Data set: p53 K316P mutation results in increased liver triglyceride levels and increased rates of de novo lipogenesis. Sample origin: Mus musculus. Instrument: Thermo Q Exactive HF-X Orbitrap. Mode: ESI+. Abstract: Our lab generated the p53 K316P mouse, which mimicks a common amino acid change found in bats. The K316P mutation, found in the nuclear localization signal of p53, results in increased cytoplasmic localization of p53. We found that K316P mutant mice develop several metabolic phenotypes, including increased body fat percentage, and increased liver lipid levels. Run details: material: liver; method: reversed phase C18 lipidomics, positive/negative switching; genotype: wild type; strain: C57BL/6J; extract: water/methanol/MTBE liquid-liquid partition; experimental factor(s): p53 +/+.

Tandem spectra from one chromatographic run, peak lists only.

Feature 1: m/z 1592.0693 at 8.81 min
{125.000, 5}
{184.073, 100}
{830.567, 6}

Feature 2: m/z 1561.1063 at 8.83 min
{125.000, 5}
{184.074, 100}
{185.077, 6}
{780.553, 3}
{781.560, 2}

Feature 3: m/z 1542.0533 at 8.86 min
{125.000, 5}
{184.073, 100}
{780.554, 7}

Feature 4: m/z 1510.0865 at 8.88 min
{125.000, 4}
{184.074, 100}
{730.540, 4}
{780.554, 4}

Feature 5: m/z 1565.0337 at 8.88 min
{125.000, 7}
{146.982, 42}
{184.074, 100}
{185.077, 18}
{186.078, 10}
{311.258, 6}
{476.314, 2}
{489.239, 4}
{526.332, 4}
{597.487, 8}
{598.493, 5}
{619.471, 83}
{620.474, 62}
{743.463, 42}
{744.466, 39}
{782.560, 3}
{802.537, 37}
{803.540, 36}

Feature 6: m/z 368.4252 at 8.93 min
{60.081, 1}
{368.426, 100}

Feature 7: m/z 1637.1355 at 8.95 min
{125.000, 5}
{146.982, 2}
{184.073, 100}
{185.077, 6}

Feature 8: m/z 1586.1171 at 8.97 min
{125.000, 5}
{184.073, 100}
{780.555, 3}
{806.570, 3}

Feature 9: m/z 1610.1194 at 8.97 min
{125.000, 5}
{146.982, 3}
{184.073, 100}
{198.089, 2}
{619.471, 2}
{804.550, 2}
{806.567, 2}

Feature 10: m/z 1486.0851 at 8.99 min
{125.000, 4}
{184.073, 100}
{730.539, 4}
{756.553, 5}

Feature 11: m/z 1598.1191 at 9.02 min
{125.000, 4}
{184.074, 100}
{792.555, 3}
{806.568, 3}

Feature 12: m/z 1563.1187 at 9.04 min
{125.000, 4}
{184.073, 100}
{185.077, 6}
{807.571, 2}

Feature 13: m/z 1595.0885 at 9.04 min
{125.000, 5}
{184.074, 100}
{185.077, 6}
{806.567, 3}
{807.577, 3}

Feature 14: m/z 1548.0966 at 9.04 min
{125.000, 4}
{184.074, 100}
{198.089, 2}
{756.553, 3}
{792.554, 4}

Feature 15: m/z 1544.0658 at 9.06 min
{125.000, 5}
{184.073, 100}
{756.553, 3}
{806.568, 4}

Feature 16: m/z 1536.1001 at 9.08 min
{125.000, 4}
{184.073, 100}
{756.552, 4}
{780.552, 3}

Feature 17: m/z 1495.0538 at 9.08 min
{125.000, 4}
{184.073, 100}
{185.077, 7}
{756.552, 4}
{757.557, 4}

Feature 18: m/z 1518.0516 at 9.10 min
{125.000, 4}
{146.982, 2}
{184.074, 100}
{596.472, 2}
{780.555, 7}

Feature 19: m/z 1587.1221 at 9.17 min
{125.000, 5}
{146.982, 5}
{184.074, 100}
{185.077, 5}
{198.089, 3}
{621.486, 5}
{622.489, 3}
{745.478, 3}
{746.482, 2}
{804.553, 4}
{805.556, 3}
{806.568, 2}

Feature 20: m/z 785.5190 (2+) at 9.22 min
{60.082, 2}
{86.097, 10}
{87.100, 2}
{125.000, 4}
{184.074, 100}
{185.077, 30}
{186.078, 19}

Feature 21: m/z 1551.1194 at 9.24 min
{125.000, 5}
{184.073, 100}
{185.077, 7}
{768.554, 2}
{769.551, 2}
{782.565, 3}
{783.575, 2}

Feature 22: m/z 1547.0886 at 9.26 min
{125.000, 5}
{184.073, 100}
{185.077, 6}
{782.569, 4}
{783.571, 4}

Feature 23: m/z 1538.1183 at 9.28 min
{125.000, 4}
{184.074, 100}
{756.554, 4}
{782.569, 4}

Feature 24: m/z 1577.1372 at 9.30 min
{125.000, 5}
{184.073, 100}
{185.077, 6}
{782.570, 2}
{794.570, 2}

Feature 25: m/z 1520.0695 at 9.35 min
{125.000, 4}
{184.073, 100}
{756.554, 4}
{782.572, 2}

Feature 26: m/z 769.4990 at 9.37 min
{86.097, 8}
{125.000, 3}
{146.982, 13}
{184.073, 100}
{185.077, 13}
{195.003, 18}
{302.163, 2}
{623.501, 3}
{645.484, 17}

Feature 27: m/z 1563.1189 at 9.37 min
{125.000, 4}
{184.073, 100}
{185.077, 5}
{756.552, 2}
{807.571, 2}

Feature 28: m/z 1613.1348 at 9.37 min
{125.000, 5}
{184.073, 100}
{185.077, 5}
{806.569, 4}
{807.574, 4}

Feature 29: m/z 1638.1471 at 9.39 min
{125.000, 5}
{184.073, 100}
{198.089, 2}
{806.569, 4}
{832.585, 4}

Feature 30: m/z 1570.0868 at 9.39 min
{125.000, 5}
{184.073, 100}
{806.571, 8}

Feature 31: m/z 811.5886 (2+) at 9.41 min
{60.081, 3}
{60.995, 2}
{86.097, 11}
{87.100, 3}
{125.000, 5}
{184.073, 100}
{185.077, 36}
{186.078, 34}
{187.081, 9}
{188.083, 2}

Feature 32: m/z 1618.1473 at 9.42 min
{125.000, 6}
{184.073, 100}
{185.077, 22}
{186.078, 13}
{187.081, 2}
{629.513, 2}
{808.579, 2}
{809.583, 3}

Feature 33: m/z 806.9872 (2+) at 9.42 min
{125.000, 5}
{184.073, 100}

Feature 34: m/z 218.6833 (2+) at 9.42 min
{52.691, 90}
{60.641, 100}
{76.441, 72}
{77.514, 76}
{78.747, 77}
{228.026, 77}

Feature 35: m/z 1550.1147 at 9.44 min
{125.000, 4}
{184.073, 100}
{744.554, 4}
{806.568, 3}

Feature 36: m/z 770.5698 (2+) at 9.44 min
{86.097, 7}
{125.000, 3}
{184.073, 100}
{646.483, 2}

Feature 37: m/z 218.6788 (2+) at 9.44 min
{50.020, 39}
{60.997, 100}
{62.196, 42}
{86.840, 49}
{93.470, 43}
{108.219, 43}
{169.048, 43}
{173.185, 39}

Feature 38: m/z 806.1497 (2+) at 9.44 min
{125.000, 3}
{184.073, 100}

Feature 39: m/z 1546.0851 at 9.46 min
{125.000, 5}
{184.073, 100}
{806.569, 7}

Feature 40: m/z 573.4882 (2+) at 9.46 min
{55.055, 17}
{57.071, 56}
{67.055, 53}
{69.071, 29}
{71.086, 41}
{79.055, 28}
{81.070, 77}
{83.086, 32}
{85.102, 25}
{93.070, 41}
{95.086, 80}
{97.102, 20}
{107.086, 29}
{109.102, 40}
{121.101, 39}
{123.117, 20}
{135.117, 24}
{573.488, 100}

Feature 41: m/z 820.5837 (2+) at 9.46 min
{60.082, 3}
{86.097, 12}
{125.000, 4}
{139.015, 2}
{184.073, 100}
{198.089, 29}

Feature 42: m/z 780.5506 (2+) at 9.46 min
{86.097, 9}
{125.000, 4}
{184.073, 100}

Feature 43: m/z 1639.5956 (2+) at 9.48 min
{125.000, 4}
{184.073, 100}
{185.077, 6}

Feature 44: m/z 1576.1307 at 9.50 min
{125.000, 4}
{184.073, 100}
{770.570, 3}
{806.570, 3}

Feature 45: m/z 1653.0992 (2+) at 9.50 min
{383.167, 10}
{478.329, 40}
{479.332, 9}
{504.345, 14}
{550.330, 100}
{551.333, 31}
{623.504, 12}
{728.243, 9}
{820.585, 8}
{860.489, 12}
{1236.324, 9}
{1236.808, 27}
{1237.311, 21}
{1249.313, 29}
{1249.817, 85}
{1250.317, 55}
{1250.808, 13}
{1653.093, 66}

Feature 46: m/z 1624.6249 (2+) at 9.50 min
{478.329, 52}
{479.332, 17}
{550.329, 100}
{551.333, 39}
{552.335, 7}
{623.503, 10}
{769.470, 7}
{820.586, 9}
{828.542, 14}
{829.544, 13}
{1092.723, 11}
{1093.218, 16}
{1093.718, 8}
{1220.847, 27}
{1221.338, 57}
{1221.840, 35}
{1222.326, 10}
{1624.621, 77}

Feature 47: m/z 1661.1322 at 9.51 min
{146.982, 72}
{184.073, 20}
{198.089, 16}
{513.239, 8}
{623.504, 14}
{645.486, 100}
{646.489, 63}
{649.520, 11}
{671.501, 100}
{672.505, 64}
{769.477, 53}
{770.481, 41}
{795.494, 54}
{796.497, 39}
{828.552, 42}
{829.555, 31}
{854.567, 38}
{855.571, 30}

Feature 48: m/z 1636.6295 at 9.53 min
{146.982, 31}
{184.073, 43}
{198.089, 48}
{478.329, 39}
{504.345, 13}
{550.329, 100}
{551.332, 19}
{623.504, 12}
{645.486, 48}
{646.489, 57}
{647.493, 29}
{769.476, 29}
{770.481, 36}
{771.485, 20}
{828.546, 28}
{829.553, 28}
{830.558, 19}
{1233.844, 10}

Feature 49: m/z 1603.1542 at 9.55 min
{125.000, 5}
{184.073, 100}
{185.077, 6}
{198.089, 2}
{645.488, 2}

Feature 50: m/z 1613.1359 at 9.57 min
{125.000, 5}
{184.073, 100}
{185.077, 6}
{806.571, 4}
{807.572, 4}

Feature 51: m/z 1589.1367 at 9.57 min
{125.000, 5}
{184.073, 100}
{185.077, 5}
{807.571, 2}

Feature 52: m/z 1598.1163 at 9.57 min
{125.000, 5}
{184.073, 100}
{806.570, 6}

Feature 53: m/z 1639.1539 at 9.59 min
{125.000, 5}
{184.074, 100}
{185.077, 5}

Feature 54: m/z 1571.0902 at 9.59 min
{125.000, 5}
{184.074, 100}
{185.077, 5}
{806.572, 4}
{807.574, 4}

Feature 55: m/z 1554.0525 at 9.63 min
{107.086, 3}
{109.101, 4}
{117.070, 4}
{119.086, 4}
{121.101, 4}
{131.086, 6}
{133.101, 3}
{135.117, 3}
{145.101, 3}
{159.117, 3}
{184.073, 14}
{265.253, 3}
{313.273, 4}
{339.289, 4}
{354.279, 4}
{385.274, 3}
{623.503, 90}
{649.519, 100}

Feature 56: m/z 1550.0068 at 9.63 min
{120.966, 9}
{125.000, 5}
{164.008, 15}
{184.073, 100}
{185.077, 17}
{186.078, 8}
{487.220, 2}
{623.503, 12}
{645.485, 54}
{663.498, 2}
{743.462, 26}
{783.572, 2}
{784.577, 3}
{786.503, 29}

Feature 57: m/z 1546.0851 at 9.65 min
{125.000, 4}
{184.073, 100}
{782.571, 7}

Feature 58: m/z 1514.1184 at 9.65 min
{125.000, 4}
{184.073, 100}
{732.553, 4}
{782.568, 4}

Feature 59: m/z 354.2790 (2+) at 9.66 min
{67.055, 5}
{69.070, 2}
{79.055, 5}
{81.070, 5}
{91.055, 4}
{93.070, 5}
{95.086, 3}
{98.060, 8}
{105.070, 3}
{107.086, 3}
{117.070, 3}
{119.086, 3}
{121.101, 2}
{131.086, 3}
{133.101, 3}
{138.091, 3}
{145.101, 2}
{354.279, 100}

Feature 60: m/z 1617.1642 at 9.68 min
{125.000, 5}
{184.073, 100}
{185.077, 6}
{808.584, 3}
{809.587, 3}

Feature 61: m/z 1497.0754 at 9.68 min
{125.000, 4}
{184.073, 100}
{185.077, 6}
{732.552, 4}
{733.557, 4}

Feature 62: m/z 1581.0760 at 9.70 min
{109.101, 4}
{117.070, 4}
{119.086, 3}
{121.101, 5}
{129.070, 2}
{131.086, 5}
{133.101, 2}
{135.117, 5}
{143.085, 2}
{145.101, 3}
{159.117, 2}
{184.073, 17}
{185.076, 2}
{265.252, 4}
{339.290, 5}
{354.278, 3}
{649.519, 100}
{650.522, 76}

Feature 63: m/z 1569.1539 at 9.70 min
{125.000, 6}
{184.073, 100}
{185.077, 25}
{186.078, 15}
{621.486, 2}
{622.489, 2}
{784.575, 3}
{785.579, 3}

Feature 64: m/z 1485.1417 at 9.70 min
{125.000, 4}
{184.073, 100}
{782.570, 4}

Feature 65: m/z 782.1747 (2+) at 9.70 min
{125.000, 4}
{184.073, 100}

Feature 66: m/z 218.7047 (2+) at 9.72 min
{57.341, 61}
{60.995, 90}
{60.998, 100}
{98.160, 65}
{103.943, 64}
{120.795, 67}

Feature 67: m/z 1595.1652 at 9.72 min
{125.000, 5}
{146.982, 2}
{184.073, 100}
{185.077, 23}
{186.078, 13}
{187.081, 2}
{621.487, 3}
{622.488, 2}

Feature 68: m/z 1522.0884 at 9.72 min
{125.000, 4}
{184.073, 100}
{185.077, 2}
{732.552, 3}
{758.570, 3}

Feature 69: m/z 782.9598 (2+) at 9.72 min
{86.097, 9}
{125.000, 4}
{184.073, 100}

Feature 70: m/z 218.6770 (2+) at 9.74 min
{56.192, 47}
{60.994, 100}
{60.997, 78}
{71.632, 46}
{75.317, 56}
{98.971, 62}
{138.977, 48}
{152.865, 51}
{161.027, 51}
{193.674, 56}
{203.288, 53}

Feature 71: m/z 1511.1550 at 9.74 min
{125.000, 4}
{184.073, 100}
{808.584, 3}

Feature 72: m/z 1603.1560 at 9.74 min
{125.000, 4}
{184.073, 100}
{185.077, 6}
{198.089, 2}
{782.572, 2}
{820.586, 2}

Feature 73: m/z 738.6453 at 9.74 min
{86.097, 7}
{125.000, 3}
{184.073, 100}

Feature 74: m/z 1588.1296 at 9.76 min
{125.000, 5}
{146.982, 2}
{184.073, 100}
{198.089, 2}
{621.487, 2}
{622.487, 3}
{782.569, 4}
{806.565, 5}
